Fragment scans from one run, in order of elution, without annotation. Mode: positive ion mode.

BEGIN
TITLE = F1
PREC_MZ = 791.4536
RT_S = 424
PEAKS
{124.999, 4}
{184.073, 100}
{185.077, 38}
{186.077, 60}
{187.079, 19}
{188.079, 8}
{628.546, 6}
{649.518, 8}
{650.499, 10}
{650.529, 17}
{748.503, 6}
{760.582, 19}
{761.575, 13}
{774.586, 8}
{786.588, 18}
{786.626, 4}
{787.596, 26}
{787.637, 4}
{788.614, 9}
{789.084, 6}
END

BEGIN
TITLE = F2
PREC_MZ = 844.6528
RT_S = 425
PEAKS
{184.073, 11}
{786.598, 100}
{844.651, 16}
END

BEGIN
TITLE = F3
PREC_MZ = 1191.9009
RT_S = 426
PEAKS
{184.073, 8}
{786.597, 100}
{787.599, 50}
{788.602, 3}
{808.577, 2}
{809.578, 3}
{810.595, 50}
{811.601, 27}
{1191.886, 4}
END

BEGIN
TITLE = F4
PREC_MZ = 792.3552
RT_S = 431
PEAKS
{124.999, 2}
{184.073, 62}
{502.333, 2}
{609.540, 2}
{651.533, 100}
{733.513, 6}
{734.568, 8}
{760.564, 3}
{774.601, 12}
{775.580, 3}
{775.614, 4}
{780.547, 4}
{786.599, 12}
{787.583, 3}
{787.605, 3}
{788.589, 2}
END

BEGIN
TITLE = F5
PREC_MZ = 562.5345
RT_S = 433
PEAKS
{89.061, 4}
{133.086, 5}
{151.097, 1}
{159.080, 2}
{177.113, 2}
{195.123, 31}
{201.093, 4}
{215.145, 1}
{252.272, 1}
{264.269, 2}
{282.276, 1}
{363.312, 3}
{377.327, 4}
{471.386, 1}
{517.461, 28}
{527.446, 17}
{560.699, 1}
{562.540, 100}
END

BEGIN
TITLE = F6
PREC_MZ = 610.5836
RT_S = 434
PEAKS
{59.062, 17}
{264.266, 2}
{283.262, 6}
{311.258, 5}
{311.293, 1}
{312.264, 7}
{313.264, 4}
{337.273, 3}
{338.276, 6}
{339.280, 6}
{341.304, 1}
{534.520, 4}
{552.518, 1}
{573.483, 1}
{574.485, 2}
{575.494, 49}
{592.555, 2}
{593.500, 5}
{610.581, 100}
END

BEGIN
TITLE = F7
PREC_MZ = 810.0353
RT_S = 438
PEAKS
{184.073, 100}
{185.077, 3}
{626.514, 5}
{750.503, 4}
{750.530, 3}
{786.583, 3}
{786.607, 3}
{787.598, 7}
{788.608, 9}
{789.605, 4}
{807.638, 4}
END

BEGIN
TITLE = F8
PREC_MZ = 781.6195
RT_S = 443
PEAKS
{184.074, 2}
{598.550, 13}
{640.568, 3}
{722.540, 24}
{781.613, 100}
END

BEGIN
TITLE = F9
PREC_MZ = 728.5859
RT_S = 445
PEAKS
{294.315, 4}
{307.299, 5}
{337.274, 100}
{339.288, 10}
{390.274, 5}
{392.292, 49}
{460.279, 7}
{587.537, 34}
{710.547, 3}
END

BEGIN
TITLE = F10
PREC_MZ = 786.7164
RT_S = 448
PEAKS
{86.098, 2}
{125.000, 5}
{184.073, 100}
{185.076, 32}
{768.641, 11}
{784.114, 8}
END

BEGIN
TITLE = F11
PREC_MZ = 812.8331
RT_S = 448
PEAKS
{86.098, 3}
{125.000, 6}
{184.073, 100}
{185.076, 29}
{794.656, 10}
{810.037, 12}
END

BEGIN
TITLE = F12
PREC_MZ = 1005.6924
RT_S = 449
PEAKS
{184.073, 11}
{810.588, 3}
{811.663, 100}
{1005.689, 23}
END

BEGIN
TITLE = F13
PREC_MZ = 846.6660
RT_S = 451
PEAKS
{184.073, 12}
{788.613, 100}
{846.654, 24}
END

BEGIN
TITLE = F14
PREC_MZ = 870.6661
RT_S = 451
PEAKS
{184.073, 11}
{812.614, 100}
{870.662, 21}
END

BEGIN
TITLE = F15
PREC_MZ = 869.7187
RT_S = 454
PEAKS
{184.073, 16}
{810.596, 2}
{811.587, 12}
{811.661, 100}
{869.712, 12}
END

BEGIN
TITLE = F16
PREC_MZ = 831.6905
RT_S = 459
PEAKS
{184.073, 27}
{773.649, 56}
{831.690, 100}
END

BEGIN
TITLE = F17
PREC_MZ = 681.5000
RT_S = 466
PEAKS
{495.263, 5}
{496.267, 13}
{551.328, 4}
{552.329, 17}
{607.389, 3}
{608.391, 29}
{664.454, 100}
END

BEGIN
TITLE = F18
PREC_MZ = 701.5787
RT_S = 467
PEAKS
{59.064, 15}
{184.074, 6}
{303.219, 1}
{495.272, 1}
{496.276, 3}
{552.318, 2}
{552.350, 1}
{608.384, 2}
{641.499, 2}
{701.580, 100}
END

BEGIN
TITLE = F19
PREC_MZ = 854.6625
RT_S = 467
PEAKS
{184.073, 16}
{796.619, 100}
{854.655, 91}
END

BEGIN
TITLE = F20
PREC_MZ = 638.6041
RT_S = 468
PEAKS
{283.263, 7}
{311.295, 7}
{337.274, 6}
{338.276, 13}
{339.283, 15}
{340.292, 16}
{341.295, 10}
{602.522, 4}
{603.522, 100}
{621.307, 3}
{621.535, 14}
{638.597, 91}
END

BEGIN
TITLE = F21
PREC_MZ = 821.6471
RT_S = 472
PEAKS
{184.073, 3}
{185.075, 1}
{638.580, 9}
{762.573, 17}
{763.599, 19}
{821.644, 100}
END

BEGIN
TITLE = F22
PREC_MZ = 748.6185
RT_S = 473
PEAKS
{184.073, 16}
{311.294, 1}
{607.562, 15}
{748.616, 100}
END

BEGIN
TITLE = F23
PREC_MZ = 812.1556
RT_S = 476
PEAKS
{184.073, 100}
{185.077, 6}
{264.268, 6}
{265.272, 5}
{613.591, 4}
{626.584, 9}
{627.566, 5}
{628.529, 3}
{628.588, 10}
{628.629, 3}
{630.616, 3}
{631.626, 13}
{652.601, 9}
{653.586, 4}
{750.570, 17}
{751.570, 12}
{752.559, 5}
{752.594, 12}
{776.589, 11}
{777.598, 11}
{787.667, 44}
{788.606, 7}
{788.665, 30}
{788.707, 3}
{793.673, 29}
{809.648, 58}
{810.648, 56}
{812.162, 41}
END

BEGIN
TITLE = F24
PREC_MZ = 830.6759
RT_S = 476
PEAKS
{184.072, 17}
{385.273, 7}
{605.591, 2}
{647.509, 5}
{771.484, 5}
{772.617, 88}
{809.655, 2}
{813.648, 2}
{825.610, 5}
{830.667, 100}
END

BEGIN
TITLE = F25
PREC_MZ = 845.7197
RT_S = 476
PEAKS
{184.073, 16}
{787.587, 3}
{787.663, 100}
{845.715, 15}
END

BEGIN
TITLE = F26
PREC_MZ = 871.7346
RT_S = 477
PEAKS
{184.073, 15}
{813.602, 2}
{813.679, 100}
{871.731, 15}
END

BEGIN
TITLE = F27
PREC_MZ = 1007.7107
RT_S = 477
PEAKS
{184.073, 11}
{813.679, 100}
{1007.706, 21}
END

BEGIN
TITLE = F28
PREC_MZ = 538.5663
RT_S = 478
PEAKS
{57.071, 1}
{59.063, 30}
{147.071, 1}
{195.038, 5}
{237.218, 5}
{241.228, 1}
{264.282, 6}
{265.270, 3}
{279.235, 1}
{281.047, 5}
{281.059, 2}
{282.271, 3}
{283.034, 4}
{283.048, 1}
{283.287, 3}
{480.521, 5}
{503.534, 4}
{521.398, 3}
{521.490, 7}
{521.519, 11}
{521.541, 2}
{538.567, 100}
END

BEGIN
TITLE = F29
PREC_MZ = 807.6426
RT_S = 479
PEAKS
{184.074, 11}
{185.076, 2}
{191.071, 1}
{311.300, 1}
{361.271, 3}
{362.277, 3}
{387.293, 1}
{388.293, 1}
{446.334, 2}
{447.342, 2}
{586.590, 1}
{587.571, 1}
{604.595, 1}
{605.611, 1}
{624.506, 2}
{624.571, 3}
{666.591, 5}
{669.504, 1}
{748.480, 2}
{748.526, 1}
{748.560, 5}
{748.595, 1}
{749.617, 14}
{777.590, 1}
{778.113, 1}
{787.688, 1}
{805.028, 1}
{807.633, 100}
END

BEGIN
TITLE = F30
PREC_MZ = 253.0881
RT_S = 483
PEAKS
{59.063, 38}
{88.937, 2}
{114.952, 3}
{116.969, 66}
{134.978, 6}
{152.990, 3}
{195.035, 100}
{253.089, 9}
END

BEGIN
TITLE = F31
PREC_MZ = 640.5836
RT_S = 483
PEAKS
{283.263, 2}
{339.288, 28}
{340.293, 54}
{341.296, 34}
{577.575, 3}
{603.531, 2}
{604.530, 4}
{604.548, 2}
{605.538, 87}
{623.545, 10}
{640.578, 100}
END

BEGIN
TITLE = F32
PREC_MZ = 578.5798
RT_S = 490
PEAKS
{195.036, 1}
{266.283, 25}
{268.302, 1}
{284.295, 5}
{312.324, 6}
{312.350, 1}
{558.767, 1}
{560.574, 22}
{561.502, 2}
{578.583, 100}
END

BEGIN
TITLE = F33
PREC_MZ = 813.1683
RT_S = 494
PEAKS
{125.001, 3}
{184.074, 100}
{185.075, 3}
{629.543, 2}
{640.621, 5}
{753.593, 3}
{764.590, 12}
{765.572, 3}
{765.601, 5}
{795.672, 4}
{801.679, 34}
{802.684, 30}
{811.077, 3}
{811.126, 3}
{811.649, 4}
END

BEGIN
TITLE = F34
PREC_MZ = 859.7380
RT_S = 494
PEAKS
{184.074, 16}
{801.678, 100}
{859.730, 15}
END

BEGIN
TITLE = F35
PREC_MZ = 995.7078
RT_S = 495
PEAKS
{184.073, 12}
{801.678, 100}
{995.708, 22}
END

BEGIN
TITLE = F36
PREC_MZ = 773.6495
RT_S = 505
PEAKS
{184.073, 14}
{185.076, 1}
{264.268, 3}
{614.621, 11}
{632.631, 34}
{712.593, 3}
{755.631, 6}
{755.652, 1}
{755.682, 1}
{773.646, 100}
END

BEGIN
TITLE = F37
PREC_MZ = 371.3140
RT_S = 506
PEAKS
{59.063, 18}
{88.939, 5}
{116.969, 54}
{118.983, 6}
{129.053, 6}
{134.980, 7}
{159.020, 6}
{184.859, 7}
{192.895, 3}
{195.036, 100}
{232.978, 3}
{232.990, 7}
{241.180, 5}
{251.002, 3}
{268.262, 10}
{268.940, 2}
{268.951, 8}
{292.998, 5}
{295.003, 2}
{310.971, 8}
{311.000, 28}
{312.975, 4}
{329.007, 32}
{353.018, 3}
{353.053, 6}
{354.260, 6}
{354.353, 6}
{354.386, 3}
END

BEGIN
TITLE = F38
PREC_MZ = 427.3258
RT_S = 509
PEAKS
{69.073, 2}
{101.060, 2}
{102.065, 1}
{162.944, 10}
{180.958, 2}
{184.071, 2}
{195.032, 3}
{222.017, 1}
{232.988, 8}
{240.034, 3}
{264.262, 6}
{264.276, 3}
{308.209, 4}
{324.320, 2}
{355.882, 3}
{410.279, 1}
{418.322, 18}
{427.328, 100}
END

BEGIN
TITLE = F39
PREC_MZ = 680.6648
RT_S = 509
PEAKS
{59.063, 12}
{264.269, 1}
{409.332, 1}
{495.267, 2}
{547.475, 1}
{551.328, 3}
{604.600, 3}
{607.389, 3}
{622.603, 1}
{662.640, 1}
{663.450, 10}
{678.492, 1}
{680.664, 100}
END

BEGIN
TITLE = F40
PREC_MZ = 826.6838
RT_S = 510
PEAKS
{184.073, 35}
{467.373, 12}
{493.386, 17}
{577.519, 9}
{654.613, 13}
{767.593, 5}
{768.593, 3}
{778.606, 27}
{791.667, 3}
{808.683, 2}
{815.696, 100}
{816.703, 3}
END

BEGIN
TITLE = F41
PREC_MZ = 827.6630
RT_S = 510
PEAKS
{184.073, 100}
{185.075, 3}
{467.371, 3}
{468.371, 3}
{493.376, 3}
{493.395, 3}
{494.392, 7}
{578.512, 4}
{654.605, 4}
{654.630, 3}
{655.620, 6}
{769.596, 3}
{778.594, 6}
{779.611, 13}
{792.673, 6}
{809.701, 6}
{815.696, 30}
{816.703, 36}
{817.708, 20}
{825.054, 3}
END

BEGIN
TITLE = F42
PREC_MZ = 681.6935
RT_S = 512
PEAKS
{59.063, 100}
{264.271, 5}
{381.299, 4}
{383.319, 4}
{409.327, 5}
{410.338, 7}
{495.265, 9}
{496.272, 6}
{548.482, 5}
{552.328, 7}
{576.504, 11}
{605.607, 15}
{608.390, 18}
{623.602, 5}
{664.449, 41}
{679.474, 4}
END

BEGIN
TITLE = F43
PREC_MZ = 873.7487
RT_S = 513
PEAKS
{184.073, 13}
{815.695, 100}
{873.746, 13}
END

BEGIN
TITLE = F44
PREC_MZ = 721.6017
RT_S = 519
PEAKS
{59.063, 25}
{59.086, 1}
{184.075, 3}
{195.032, 1}
{236.234, 2}
{370.356, 1}
{580.530, 7}
{580.557, 1}
{586.566, 1}
{604.586, 3}
{604.601, 4}
{604.626, 3}
{622.586, 1}
{622.629, 6}
{648.626, 2}
{661.503, 2}
{663.605, 3}
{719.349, 2}
{721.604, 100}
END

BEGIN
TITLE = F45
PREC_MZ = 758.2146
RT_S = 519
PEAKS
{147.065, 1}
{184.072, 4}
{207.033, 1}
{221.083, 3}
{281.051, 11}
{295.103, 1}
{299.060, 3}
{326.962, 1}
{341.018, 7}
{355.071, 4}
{359.032, 1}
{415.036, 5}
{429.090, 8}
{503.105, 11}
{741.177, 1}
{741.197, 1}
{758.219, 100}
END

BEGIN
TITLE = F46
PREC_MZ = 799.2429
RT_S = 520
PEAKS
{59.062, 9}
{184.073, 5}
{217.018, 16}
{411.047, 30}
{587.030, 2}
{587.055, 2}
{587.078, 1}
{605.073, 9}
{605.103, 1}
{635.040, 1}
{655.614, 1}
{723.488, 1}
{739.372, 1}
{740.453, 1}
{758.577, 1}
{760.551, 1}
{760.581, 2}
{760.619, 3}
{778.614, 2}
{781.065, 1}
{781.108, 1}
{799.242, 100}
END

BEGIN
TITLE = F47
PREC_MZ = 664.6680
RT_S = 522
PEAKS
{59.063, 9}
{262.247, 1}
{264.267, 2}
{265.284, 1}
{266.282, 4}
{278.297, 1}
{279.290, 4}
{280.301, 2}
{440.192, 1}
{552.351, 2}
{606.599, 1}
{628.633, 5}
{629.516, 1}
{629.548, 1}
{646.641, 22}
{647.547, 3}
{647.662, 2}
{664.670, 100}
END

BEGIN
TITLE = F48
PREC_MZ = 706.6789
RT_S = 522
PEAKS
{59.063, 10}
{262.250, 1}
{333.282, 1}
{385.344, 3}
{407.316, 3}
{409.331, 3}
{411.337, 1}
{411.356, 1}
{433.335, 2}
{435.339, 1}
{435.351, 1}
{547.467, 3}
{573.486, 2}
{601.509, 2}
{601.534, 1}
{607.611, 1}
{630.611, 4}
{648.632, 1}
{671.542, 1}
{671.556, 1}
{689.572, 1}
{706.679, 100}
END

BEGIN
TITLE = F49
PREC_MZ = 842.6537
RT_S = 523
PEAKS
{116.969, 7}
{184.073, 61}
{185.077, 8}
{195.035, 100}
{630.621, 7}
{782.596, 6}
{784.587, 28}
{784.625, 3}
{824.690, 5}
{839.939, 3}
END

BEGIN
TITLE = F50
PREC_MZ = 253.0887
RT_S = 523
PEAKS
{59.063, 38}
{114.952, 2}
{116.968, 51}
{134.978, 4}
{152.989, 3}
{195.036, 100}
{253.089, 9}
END

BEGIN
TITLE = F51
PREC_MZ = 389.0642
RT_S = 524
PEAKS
{116.968, 23}
{134.978, 3}
{195.036, 100}
{371.053, 20}
{389.065, 6}
END

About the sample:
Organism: Homo sapiens
Clinical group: stopped therapy within 6 months due to arthralgia
Material: serum
Method: positive mode
Time: baseline
Treatment: before aromatase inhibitor therapy
Dataset: Metabolomics Workbench ST000695 - GNPS - Pilot metabolomics study of aromatase inhibitor associated arthralgias
